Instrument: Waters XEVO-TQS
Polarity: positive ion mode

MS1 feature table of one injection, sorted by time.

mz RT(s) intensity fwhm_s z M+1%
526.695 444 4.6e7 8 - -
655.762 444 3.0e7 24 - -
657.811 444 2.9e7 16 - -
482.391 446 5.8e7 8 - -
482.327 446 5.5e7 10 - -
482.455 446 5.2e7 8 - -
482.263 446 5.2e7 8 - -
482.199 446 4.9e7 8 - -
482.519 446 4.8e7 8 - -
482.583 446 4.6e7 8 - -
805.438 446 4.3e7 8 - -
654.418 446 3.5e7 22 - -
144.376 448 4.6e7 12 - -
717.349 448 4.0e7 10 - -
761.522 448 3.8e7 10 - -
671.831 448 3.7e7 8 - -
673.111 450 5.9e7 12 - -
672.983 450 5.5e7 16 - -
673.047 450 5.2e7 12 - -
673.303 450 4.7e7 8 - -
673.175 450 4.6e7 10 - -
673.367 450 4.5e7 8 - -
673.239 450 4.5e7 12 - -
278.977 450 3.2e7 24 - -
627.977 452 7.6e7 18 - -
628.681 452 7.4e7 18 - -
628.745 452 6.7e7 22 - -
628.873 452 6.1e7 14 - -
628.809 452 5.8e7 14 - -
628.937 452 5.6e7 14 - -
629.002 452 5.0e7 12 - -
629.066 452 4.6e7 12 - -
629.129 452 4.4e7 12 - -
629.322 452 4.3e7 10 - -
629.194 452 4.1e7 10 - -
627.849 452 4.1e7 14 - -
629.386 452 4.0e7 10 - -
584.699 454 8.0e7 12 - -
583.995 454 7.8e7 14 - -
584.763 454 7.6e7 12 - -
583.931 454 7.2e7 18 - -
584.827 454 6.9e7 12 - -
583.867 454 6.4e7 10 - -
584.891 454 5.7e7 10 - -
585.019 454 5.7e7 8 - -
584.955 454 5.0e7 10 - -
540.652 456 8.1e7 12 - -
539.948 456 7.8e7 12 - -
540.716 456 7.3e7 12 - -
540.780 456 7.1e7 10 - -
539.884 456 6.6e7 10 - -
540.844 456 5.6e7 10 - -
540.972 456 5.4e7 8 - -
540.908 456 5.2e7 10 - -
539.820 456 4.2e7 8 - -
496.412 458 7.8e7 12 - -
496.348 458 7.6e7 10 - -
496.156 458 7.5e7 12 - -
496.220 458 7.4e7 12 - -
496.284 458 7.2e7 10 - -
496.477 458 7.0e7 12 - -
496.541 458 6.9e7 12 - -
496.092 458 6.6e7 10 - -
496.028 458 6.5e7 10 - -
495.964 458 6.0e7 8 - -
496.669 458 5.6e7 8 - -
495.900 458 5.4e7 8 - -
730.216 458 5.4e7 8 - -
496.733 458 4.8e7 8 - -
496.797 458 4.4e7 8 - -
686.363 460 7.7e7 8 - -
686.427 460 7.7e7 12 - -
686.555 460 7.5e7 8 - -
686.299 460 7.4e7 10 - -
686.235 460 7.4e7 10 - -
686.491 460 6.9e7 10 - -
686.171 460 6.7e7 8 - -
686.619 460 6.2e7 8 - -
686.683 460 6.2e7 8 - -
730.600 460 6.0e7 8 - -
730.408 460 6.0e7 8 - -
730.536 460 5.7e7 8 - -
686.107 460 5.7e7 8 - -
730.472 460 5.6e7 8 - -
730.344 460 5.5e7 8 - -
686.043 460 5.4e7 8 - -
686.747 460 5.2e7 8 - -
730.280 460 5.2e7 8 - -
685.979 460 4.8e7 8 - -
730.152 460 4.6e7 8 - -
686.811 460 4.5e7 8 - -
642.318 462 8.1e7 10 - -
642.382 462 7.8e7 12 - -
642.446 462 7.7e7 12 - -
642.574 462 7.7e7 12 - -
642.254 462 7.6e7 12 - -
642.190 462 7.3e7 12 - -
642.510 462 7.2e7 12 - -
642.638 462 7.2e7 10 - -
642.126 462 6.8e7 10 - -
